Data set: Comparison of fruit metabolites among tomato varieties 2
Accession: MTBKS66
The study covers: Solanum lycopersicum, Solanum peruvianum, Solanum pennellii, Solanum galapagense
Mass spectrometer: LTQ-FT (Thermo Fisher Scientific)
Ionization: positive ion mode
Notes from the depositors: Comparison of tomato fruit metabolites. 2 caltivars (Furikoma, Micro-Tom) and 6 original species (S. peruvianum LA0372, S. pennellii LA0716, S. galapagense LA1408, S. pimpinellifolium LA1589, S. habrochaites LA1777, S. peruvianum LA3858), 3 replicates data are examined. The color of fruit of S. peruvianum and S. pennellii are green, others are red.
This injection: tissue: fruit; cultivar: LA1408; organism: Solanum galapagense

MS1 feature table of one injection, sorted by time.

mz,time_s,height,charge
540.622,2957,9.0e3,-
1254.537,2957,8.9e3,-
1124.720,2957,5.2e3,-
752.445,2959,4.3e4,1
247.118,2959,2.0e4,-
732.547,2959,1.3e4,-
470.358,2959,1.0e4,-
541.274,2959,6.5e3,-
810.468,2961,5.1e3,-
308.001,2962,2.7e4,-
237.188,2962,7.7e3,-
1495.760,2964,1.1e4,-
377.046,2964,9.1e3,-
733.552,2964,5.0e3,-
784.557,2972,2.4e4,-
382.030,2973,1.9e4,-
738.492,2973,1.6e4,-
376.350,2973,6.6e3,-
381.036,2975,3.1e4,-
810.884,2975,1.0e4,-
376.023,2975,5.2e3,-
482.406,2977,2.0e4,-
810.436,2977,1.1e4,-
781.585,2979,2.3e4,-
726.362,2979,1.2e4,-
739.496,2979,6.8e3,-
359.746,2981,1.1e4,-
619.532,2982,1.5e4,-
438.380,2988,1.4e4,-
1140.622,2988,6.2e3,-
308.001,2990,2.1e4,-
249.206,2990,1.3e4,-
359.739,2990,8.7e3,-
609.311,2990,6.6e3,-
570.458,2991,1.7e4,-
1123.606,2991,7.0e3,-
381.036,2993,2.4e4,-
309.998,2993,2.4e4,-
553.596,2993,1.3e4,-
1392.867,2993,1.3e4,-
1253.538,2993,1.2e4,-
738.492,2993,1.1e4,-
785.559,2993,1.1e4,-
798.613,2995,2.6e4,1
1367.849,2995,1.1e4,-
609.240,2995,6.8e3,-
810.605,2995,5.2e3,-
376.057,2995,4.5e3,-
235.175,2997,8.3e3,-
811.402,2997,8.2e3,-
611.276,2997,7.1e3,-
738.536,2997,6.5e3,-
236.178,2997,6.0e3,-
309.998,2999,3.1e4,-
391.285,2999,1.7e4,-
380.042,3001,7.6e3,-
540.938,3002,1.2e4,-
379.044,3004,6.7e3,-
308.001,3008,2.5e4,-
526.432,3008,1.8e4,-
810.384,3008,9.6e3,2
391.279,3008,6.6e3,-
1123.645,3010,2.1e4,-
391.285,3012,2.8e4,-
249.206,3012,1.3e4,-
999.565,3014,1.2e4,-
359.747,3014,1.2e4,-
791.565,3016,1.7e4,-
378.020,3016,6.2e3,-
786.576,3016,5.8e3,-
810.436,3018,1.0e4,2
818.919,3018,8.4e3,-
607.255,3020,5.9e3,-
790.562,3022,3.6e4,-
381.036,3022,2.8e4,-
673.483,3022,1.3e4,-
1103.705,3022,1.1e4,-
377.048,3022,4.6e3,-
539.623,3023,1.4e4,-
1123.720,3023,6.8e3,-
787.601,3025,5.6e3,-
429.373,3027,1.1e4,-
249.206,3027,9.6e3,-
785.559,3027,7.7e3,-
376.023,3029,7.9e3,-
796.553,3031,1.5e4,-
1393.870,3031,9.5e3,-
539.611,3033,1.1e4,-
1101.660,3033,8.9e3,-
760.562,3033,4.9e3,-
540.604,3035,1.2e4,-
541.615,3035,8.6e3,-
143.060,3035,7.2e3,-
469.347,3035,6.7e3,-
810.449,3035,4.9e3,-
308.001,3037,2.6e4,-
784.569,3041,3.4e4,-
309.998,3041,2.7e4,-
610.300,3041,9.9e3,-
608.269,3041,6.9e3,-
